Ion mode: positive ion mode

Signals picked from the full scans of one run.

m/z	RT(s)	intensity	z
508.489	886	2.4e2	-
440.424	892	2.3e2	-
282.282	894	6.1e2	-
454.439	901	3.7e2	1
528.445	901	2.3e2	-
466.441	902	4.3e2	-
479.444	902	2.1e2	-
495.473	903	2.3e2	-
620.265	904	7.7e2	-
456.458	904	2.6e2	-
623.281	904	2.0e2	1
480.457	905	5.9e2	-
621.271	905	1.9e3	1
478.441	905	4.2e2	-
614.531	905	2.2e2	-
464.425	906	3.2e2	-
523.510	906	2.1e2	-
622.624	906	2.0e2	-
620.608	907	2.2e2	-
111.526	911	2.0e2	-
492.458	912	5.7e2	-
490.441	912	3.3e2	-
504.458	913	4.1e2	-
469.457	913	2.2e2	-
467.441	913	2.1e2	-
482.470	914	6.2e2	-
438.407	914	2.3e2	-
516.462	915	2.7e2	-
528.444	915	2.6e2	-
112.019	915	5.6e2	-
100.512	915	3.4e2	-
628.571	915	2.0e2	-
614.542	916	2.5e2	-
182.971	916	2.5e2	-
111.019	917	9.5e2	-
507.473	917	3.1e2	-
542.469	917	2.3e2	1
371.106	918	5.9e2	1
570.492	918	2.5e2	-
516.458	918	2.6e2	-
554.179	919	3.0e2	-
593.279	919	4.0e2	1
139.993	920	3.4e2	-
584.514	920	2.2e2	-
184.992	921	3.6e2	-
495.476	921	3.4e2	-
556.487	921	2.4e2	-
470.474	921	3.4e2	-
506.474	922	6.7e2	-
614.542	922	2.6e2	-
494.474	923	7.1e2	-
600.542	923	2.5e2	-
468.456	923	4.9e2	-
528.440	923	2.6e2	-
565.554	923	2.4e2	-
496.488	925	7.0e2	-
483.474	925	2.8e2	-
518.473	926	4.8e2	-
476.427	927	2.5e2	-
508.489	928	8.1e2	-
608.610	928	3.8e2	-
497.491	928	3.0e2	-
596.609	928	2.5e2	-
624.639	928	2.1e2	1
484.488	929	4.0e2	-
568.579	929	3.0e2	-
556.483	931	2.4e2	-
533.490	931	3.0e2	-
531.472	932	2.0e2	-
520.489	932	7.3e2	-
511.505	932	3.3e2	-
481.455	932	2.6e2	-
141.966	933	2.0e2	-
534.504	935	7.6e2	-
454.434	935	3.3e2	-
614.564	935	2.7e2	-
598.538	935	2.1e2	-
544.489	938	3.5e2	-
513.520	938	2.2e2	-
558.503	938	3.9e2	-
610.629	938	2.6e2	-
589.557	938	2.3e2	-
547.504	940	3.0e2	-
623.628	940	2.0e2	-
510.504	940	7.4e2	-
596.610	940	3.2e2	1
570.495	941	3.2e2	-
556.487	941	2.5e2	-
595.602	941	2.2e2	-
516.456	942	2.6e2	-
593.588	942	2.6e2	-
513.523	942	2.1e2	-
531.467	943	2.0e2	-
467.433	943	2.0e2	-
546.504	944	5.7e2	-
574.535	944	5.5e2	-
614.547	944	3.8e2	-
438.400	944	2.6e2	-
502.441	944	2.4e2	-
491.440	944	2.3e2	-
642.588	944	2.3e2	1
548.519	944	7.9e2	1
550.535	945	8.8e2	-
522.505	945	8.7e2	1
538.535	945	8.3e2	1
498.503	945	4.5e2	-
521.490	945	3.7e2	-
648.641	945	3.1e2	-
584.523	945	2.9e2	-
598.540	945	2.7e2	-
524.520	945	8.3e2	-
535.506	945	3.8e2	-
530.475	945	3.5e2	-
454.438	945	2.7e2	-
660.641	945	2.6e2	-
462.408	945	2.2e2	-
560.520	946	5.9e2	-
512.519	946	4.9e2	-
572.515	947	4.4e2	-
545.487	947	2.1e2	-
526.534	948	5.5e2	-
395.226	948	3.1e2	1
505.458	948	2.4e2	-
562.535	948	7.7e2	1
540.550	948	5.9e2	-
509.489	948	3.7e2	-
570.494	948	3.7e2	-
556.484	948	2.6e2	-
621.616	948	2.2e2	-
440.365	948	2.2e2	-
587.537	948	2.1e2	-
589.552	949	2.8e2	-
519.475	949	2.6e2	-
610.623	949	3.3e2	-
556.477	949	2.4e2	-
465.417	949	2.2e2	-
527.538	949	2.2e2	-
532.488	950	5.4e2	-
525.523	950	3.5e2	-
573.520	950	2.0e2	-
536.519	950	8.9e2	1
565.552	950	4.2e2	-
531.442	950	3.7e2	-
561.523	950	2.8e2	-
541.554	950	2.6e2	-
517.454	950	2.0e2	-
552.550	951	8.2e2	-
588.551	951	5.8e2	-
596.607	951	3.4e2	-
595.598	951	2.3e2	-
576.551	951	7.5e2	-
551.537	951	4.2e2	-
612.545	952	2.5e2	-
602.566	953	4.7e2	-
600.547	953	3.8e2	-
598.535	953	2.3e2	-
577.554	953	3.4e2	-
624.640	953	2.8e2	-
575.536	953	2.8e2	-
559.506	953	2.1e2	-
586.533	954	3.9e2	-
642.584	954	2.6e2	-
656.589	955	2.6e2	-
438.400	955	2.6e2	-
621.611	955	2.3e2	-
614.555	956	3.9e2	-
553.554	956	3.7e2	-
497.485	957	2.5e2	-
542.465	957	2.4e2	-
640.584	957	2.2e2	-
631.595	957	2.0e2	-
489.412	957	2.0e2	-
564.550	958	8.9e2	-
566.565	958	7.8e2	-
284.300	958	3.1e2	1
484.386	958	2.3e2	-
454.439	958	2.2e2	-
570.486	959	3.0e2	-
531.454	960	2.7e2	-
650.652	960	2.7e2	-
674.654	960	2.1e2	-
616.581	960	4.2e2	-
495.471	960	2.6e2	-
503.437	960	2.1e2	-
569.587	960	2.0e2	-
608.611	961	4.6e2	-
579.567	961	3.9e2	-
591.567	961	3.4e2	-
658.626	961	2.3e2	-
664.670	961	2.0e2	-
519.473	961	2.4e2	-
483.467	961	2.0e2	-
310.314	962	5.1e2	1
525.519	962	3.2e2	-
628.577	962	2.9e2	-
662.655	962	2.5e2	-
569.583	962	2.5e2	-
567.568	962	3.6e2	-
590.566	964	6.7e2	-
648.642	964	3.3e2	-
